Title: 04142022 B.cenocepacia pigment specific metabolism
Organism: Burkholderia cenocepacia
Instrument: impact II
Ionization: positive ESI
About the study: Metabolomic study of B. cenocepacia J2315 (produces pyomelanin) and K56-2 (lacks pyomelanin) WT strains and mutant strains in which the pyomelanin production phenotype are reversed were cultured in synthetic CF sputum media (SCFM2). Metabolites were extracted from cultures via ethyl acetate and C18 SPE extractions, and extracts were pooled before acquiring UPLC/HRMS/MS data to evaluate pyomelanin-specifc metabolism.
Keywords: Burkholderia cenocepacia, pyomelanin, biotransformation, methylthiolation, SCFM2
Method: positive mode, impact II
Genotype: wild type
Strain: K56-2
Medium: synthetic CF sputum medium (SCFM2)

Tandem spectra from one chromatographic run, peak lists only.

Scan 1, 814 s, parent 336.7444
336.7437  885
317.2003  270
299.1898  250
281.1799  554
280.2505  999
224.1876  498
224.1353  307
155.1543  314
149.0126  221
131.0022  942
112.9923  185
112.0281  371
95.0849  150

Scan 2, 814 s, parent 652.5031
495.3760  37
494.8739  129
494.3726  203
340.2541  202
339.2509  999
337.2457  31
336.7445  123
336.2429  344
224.1353  79

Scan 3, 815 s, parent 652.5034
495.3758  42
494.8751  108
494.3731  172
340.2542  196
339.2510  999
336.7451  118
336.2431  293
224.1358  72

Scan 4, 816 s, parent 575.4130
575.4134  999
105.0700  48

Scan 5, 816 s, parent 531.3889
531.3875  999
514.3864  149
513.3797  528
303.1471  52
217.0444  49

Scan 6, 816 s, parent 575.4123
575.4138  999
105.0702  72

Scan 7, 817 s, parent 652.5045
495.3766  42
494.8746  113
494.3725  194
340.2544  187
339.2510  999
337.2459  37
336.7450  137
336.2428  331
224.1355  77

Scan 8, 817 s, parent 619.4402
619.4397  999
540.0079  41
339.2503  126
302.1455  110
301.1421  509
105.0698  41

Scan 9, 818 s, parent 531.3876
531.3858  999
514.3831  114
513.3789  350
217.0455  27

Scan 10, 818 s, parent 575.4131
575.4122  999
105.0695  54

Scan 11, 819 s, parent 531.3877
531.3859  999
514.3832  62
513.3793  228
303.1467  20
291.1427  16
105.0697  37

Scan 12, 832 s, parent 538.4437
538.4435  999
492.4467  43
491.4421  166
473.4329  69
418.3737  113
417.3695  331
378.3429  145
377.3390  576
352.3259  92
351.3238  321
83.0854  48

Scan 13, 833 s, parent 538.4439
538.4427  999
492.4449  56
491.4428  148
473.4312  55
418.3720  110
417.3685  377
378.3412  131
377.3384  569
352.3259  69
351.3232  378
83.0853  48

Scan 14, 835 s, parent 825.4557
825.4526  999
199.0951  18

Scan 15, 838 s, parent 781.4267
781.4274  999
243.1214  35

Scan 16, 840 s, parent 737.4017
737.4014  999
199.0934  56
186.0859  36
171.0629  41
156.0755  40
155.0678  49
127.0377  54
111.0420  38

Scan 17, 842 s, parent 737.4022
737.4023  999
287.1473  42
199.0943  76
186.0881  41
171.0626  41
155.0675  35
142.0607  34
127.0366  41

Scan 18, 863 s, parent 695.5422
367.2716  33
367.2466  33
366.2699  212
365.2660  999
354.2690  38
353.2662  209

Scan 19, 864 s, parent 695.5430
367.2447  69
366.2703  197
365.2662  999
354.2714  31
353.2668  224

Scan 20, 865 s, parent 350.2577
350.2578  999
231.1432  473
223.0509  148
149.0132  139
131.0013  407
112.0284  664

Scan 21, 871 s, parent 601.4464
601.4449  79
599.8817  63
599.3848  75
542.4131  117
541.4115  379
292.1483  139
291.1454  999
123.0664  52

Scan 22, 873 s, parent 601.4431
601.4453  85
542.4131  156
541.4119  371
292.1477  129
291.1462  999
123.0670  45

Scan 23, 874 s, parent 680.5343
515.8962  77
515.3956  122
354.2694  212
353.2660  999
350.7593  79
350.2579  207
231.1436  45

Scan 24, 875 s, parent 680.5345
515.8974  71
515.3957  102
354.2696  208
353.2661  999
350.7602  84
350.2582  194
231.1427  41

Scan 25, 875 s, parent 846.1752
680.5336  43
516.8979  39
516.3986  124
515.8965  337
515.3950  551
353.2664  54
351.2606  96
350.7598  397
350.2581  999

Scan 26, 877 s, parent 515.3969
515.3953  557
387.2434  163
351.2603  97
350.7598  489
350.2575  999
331.2163  102
313.2039  147
295.1942  151
240.1491  102
231.1434  403
223.0492  232
131.0012  118
112.0284  326
85.1017  53

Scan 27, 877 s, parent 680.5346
515.8983  68
515.3959  111
354.2702  213
353.2665  999
350.7603  81
350.2585  206
231.1440  39

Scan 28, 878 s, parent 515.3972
515.3979  522
387.2423  211
351.2612  99
350.7599  447
350.2575  999
331.2160  103
313.2058  111
295.1938  173
231.1430  557
223.0489  337
149.0134  72
131.0014  144
112.0281  348
95.0852  66

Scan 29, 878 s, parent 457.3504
457.3497  999
455.3629  88
439.3389  73
438.3373  142
382.3460  45
168.0813  84
144.0810  95
130.0658  46

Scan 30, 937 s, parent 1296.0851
1296.0839  381
978.9379  47
978.4357  106
977.9355  201
977.4340  182
661.2927  62
660.2898  345
659.7864  34
659.2856  999
